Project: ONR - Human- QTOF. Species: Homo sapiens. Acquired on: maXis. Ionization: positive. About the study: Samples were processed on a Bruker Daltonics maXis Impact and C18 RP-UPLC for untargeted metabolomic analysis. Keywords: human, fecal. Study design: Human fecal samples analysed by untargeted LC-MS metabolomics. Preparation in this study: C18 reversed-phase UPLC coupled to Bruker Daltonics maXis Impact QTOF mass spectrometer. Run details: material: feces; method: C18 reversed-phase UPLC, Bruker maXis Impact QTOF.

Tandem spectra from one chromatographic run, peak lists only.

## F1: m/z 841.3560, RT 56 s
Mass          INTENSITY [%]
===========================
143.0701      100
203.0917      95
185.0804      50
221.1020      29
97.0276       27
113.0594      19
155.0708      14
145.0505      13
173.0812      13
127.0382      13
279.1447      10
204.0965      9
144.0731      7
186.0834      5
163.0592      5
117.0545      5
85.0288       4
167.0699      4
222.1033      3
129.0543      3

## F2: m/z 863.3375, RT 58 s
Mass          INTENSITY [%]
===========================
863.3384      100
203.0901      4
585.2127      2
463.1778      2
622.0053      2
521.1819      2
440.1485      1
187.0836      1
330.1042      1
239.0905      1

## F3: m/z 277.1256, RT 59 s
Mass          INTENSITY [%]
===========================
259.1159      100
136.0754      60
275.1096      47
91.0542       26
277.1250      25
116.0712      17
119.0492      15
260.1134      10
70.0650       9
132.1015      8
215.0894      7
86.0952       7
120.0819      6
200.0731      6
103.0540      5
163.0257      4
84.0803       3
199.0549      3
221.0325      3
185.0107      3

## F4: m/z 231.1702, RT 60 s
Mass          INTENSITY [%]
===========================
86.0968       100
70.0649       64
116.0694      15
130.0854      10
84.0816       8
166.1246      8
95.0626       7
141.0203      7
186.0206      7
184.1345      6
129.1069      6
128.1085      6
82.0653       5
167.0010      5
112.9902      5
185.0125      4
110.0598      4
128.0689      4
153.0641      4
91.0540       4

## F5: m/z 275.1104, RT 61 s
Mass          INTENSITY [%]
===========================
259.1147      100
275.1104      85
84.0811       16
215.0898      11
132.1041      7
203.1517      7
185.0134      6
136.0766      6
260.1191      6
218.1283      5
189.0607      5
91.0536       5
86.0969       5
228.1578      5
205.0969      5
189.1236      4
120.0830      4
157.0834      4
70.0640       4
114.0556      4
207.1089      4
107.0513      4
127.0841      4
130.0854      4

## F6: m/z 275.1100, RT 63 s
Mass          INTENSITY [%]
===========================
275.1089      100
259.1148      96
215.0903      20
86.0965       11
186.1126      11
260.1168      8
132.1023      8
84.0812       6
130.0855      6
116.0682      6
107.0489      5
129.1034      5
216.0876      4
172.0804      4
112.0757      4
100.0722      4
203.1177      4
203.0223      4
189.0765      4
190.0222      4
110.0717      4

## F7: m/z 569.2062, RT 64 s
Mass          INTENSITY [%]
===========================
569.2052      100
389.1451      9
551.1974      6
152.0580      5
567.1851      5
295.0759      3
407.1613      3
393.1385      2

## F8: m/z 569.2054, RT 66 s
Mass          INTENSITY [%]
===========================
569.2048      100
152.0560      5
389.1436      5
567.1987      3
390.1422      3
509.1894      3
375.1262      3
370.0863      2
302.1009      2
205.0928      2
480.1373      2

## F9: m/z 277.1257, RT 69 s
Mass          INTENSITY [%]
===========================
259.1145      100
275.1100      47
277.1245      29
215.0868      17
84.0815       13
260.1170      11
120.0804      10
146.0590      9
91.0547       8
136.0780      6
144.0823      6
163.0259      6
101.0601      6
181.0573      5
93.0694       5
233.1703      5
129.1050      5
200.0700      5
134.1013      5
113.0555      4
97.0642       4
201.0427      4
109.0741      4

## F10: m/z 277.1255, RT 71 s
Mass          INTENSITY [%]
===========================
259.1143      100
277.1267      22
275.1091      18
120.0807      15
260.1207      9
136.0738      7
103.0538      5
129.1007      5
137.0631      5
84.0810       5
145.0143      4
79.0551       4
201.0443      4
70.0662       4

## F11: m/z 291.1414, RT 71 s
Mass          INTENSITY [%]
===========================
291.1407      100
188.0672      16
120.0797      15
289.0876      14
273.0905      13
289.1235      12
84.0801       9
110.0711      9
174.0194      8
84.0441       7
231.0859      7
215.0494      6
131.0818      6
206.0845      6
129.1024      5
260.1133      5
192.0332      5
130.0833      5

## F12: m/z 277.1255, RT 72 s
Mass          INTENSITY [%]
===========================
259.1141      100
277.1249      22
120.0790      19
110.0711      10
260.1183      8
275.1111      8
84.0814       6
173.0784      6
261.1198      6
70.0651       5
215.1103      5
166.0873      4
201.0466      4
217.0738      4
219.0536      4
230.0786      4
103.0502      4
121.0822      4
